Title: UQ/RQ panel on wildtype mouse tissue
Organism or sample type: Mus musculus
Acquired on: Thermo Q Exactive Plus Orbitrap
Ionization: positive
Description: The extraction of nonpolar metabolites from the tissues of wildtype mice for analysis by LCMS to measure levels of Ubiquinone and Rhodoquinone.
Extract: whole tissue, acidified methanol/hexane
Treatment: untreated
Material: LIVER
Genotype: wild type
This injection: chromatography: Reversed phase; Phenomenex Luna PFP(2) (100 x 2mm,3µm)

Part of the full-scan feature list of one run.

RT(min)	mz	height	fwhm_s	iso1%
3.92	712.489	4.8e4	11	-
3.92	870.543	4.2e4	43	-
3.92	814.040	2.8e4	13	54
3.92	877.555	2.6e4	38	-
3.92	850.544	2.5e4	39	-
3.94	885.546	5.8e4	29	-
3.94	600.500	2.8e4	21	-
3.94	653.546	2.5e4	15	-
3.95	814.547	4.7e4	12	-
3.95	902.572	3.5e4	9	-
3.95	713.493	2.6e4	8	-
3.95	680.475	2.1e4	9	-
3.96	889.567	4.1e4	3	-
3.96	626.521	3.9e4	74	-
3.96	743.543	3.2e4	16	-
3.96	744.415	2.3e4	7	-
3.97	857.578	4.1e4	8	-
3.97	886.545	3.9e4	6	-
3.97	605.549	2.6e4	19	-
3.97	724.523	2.1e4	18	-
3.98	731.535	5.8e4	3	-
3.98	783.273	5.7e4	10	-
3.98	807.066	4.8e4	17	-
3.98	832.907	3.5e4	4	-
3.98	641.546	2.1e4	10	-
3.98	757.416	1.9e4	9	-
3.99	821.566	4.6e4	5	-
3.99	801.687	2.6e4	11	-
3.99	846.528	4.9e4	13	-
4.00	782.185	4.1e4	8	-
4.00	860.611	3.9e4	9	-
4.00	884.534	3.9e4	28	-
4.00	798.584	3.9e4	16	-
4.00	815.539	2.8e4	4	-
4.01	858.596	5.7e4	8	-
4.01	623.501	5.3e4	11	51
4.01	848.620	2.9e4	8	-
4.02	717.538	3.6e4	10	-
4.02	702.414	2.3e4	9	-
4.04	647.496	3.8e4	2	-
4.04	824.602	3.6e4	12	-
4.04	862.629	3.0e4	11	-
4.04	870.702	2.6e4	9	-
4.05	822.594	3.1e4	4	-
4.06	645.378	1.9e4	7	-
4.07	872.544	1.9e4	5	-
4.07	864.523	1.8e4	6	-
4.08	632.194	5.5e4	2	-
4.08	617.505	1.9e4	2	-
4.08	652.531	1.9e4	4	-
4.09	600.470	5.0e4	22	-
4.09	647.504	4.0e4	4	-
4.09	632.633	2.8e4	15	-
4.09	606.964	2.1e4	4	-
4.09	710.506	1.9e4	6	-
4.09	675.500	1.8e4	4	-
4.10	609.486	2.1e4	9	-
4.10	631.623	1.8e4	12	-
4.10	669.422	1.8e4	6	-
4.11	635.462	5.5e4	11	-
4.11	658.511	5.3e4	27	37
4.11	660.493	3.0e4	13	-
4.11	878.497	2.8e4	7	-
4.12	679.480	3.8e4	11	-
4.12	643.520	3.4e4	5	-
4.12	696.519	2.3e4	4	-
4.13	693.526	4.3e4	7	74
4.13	906.547	3.8e4	4	-
4.13	845.512	3.0e4	4	-
4.13	626.492	2.8e4	12	-
4.13	684.550	2.5e4	4	-
4.13	608.480	2.2e4	10	-
4.13	604.606	2.2e4	12	-
4.13	682.492	1.9e4	6	-
4.13	839.635	1.8e4	6	-
4.14	606.472	4.1e4	7	68
4.14	616.463	3.5e4	21	-
4.14	702.400	2.6e4	6	-
4.14	799.562	2.0e4	9	-
4.15	665.008	3.8e4	9	-
4.15	621.436	3.4e4	24	-
4.15	645.494	3.0e4	13	-
4.15	610.499	2.8e4	6	49
4.15	729.581	1.9e4	4	-
4.16	686.549	6.0e4	7	49
4.16	698.533	2.8e4	10	-
4.16	692.526	2.6e4	8	-
4.16	697.516	2.3e4	8	-
4.16	860.654	1.9e4	9	-
4.16	666.550	1.7e4	6	-
4.17	857.517	4.5e4	6	-
4.17	629.491	3.9e4	9	-
4.17	635.988	3.2e4	7	-
4.17	670.516	2.7e4	10	-
4.17	876.651	2.1e4	7	-
4.17	682.573	1.8e4	5	-
4.19	736.543	4.9e4	11	-
4.19	656.534	4.7e4	9	-
4.19	765.066	4.3e4	12	-
4.19	641.363	4.1e4	15	-
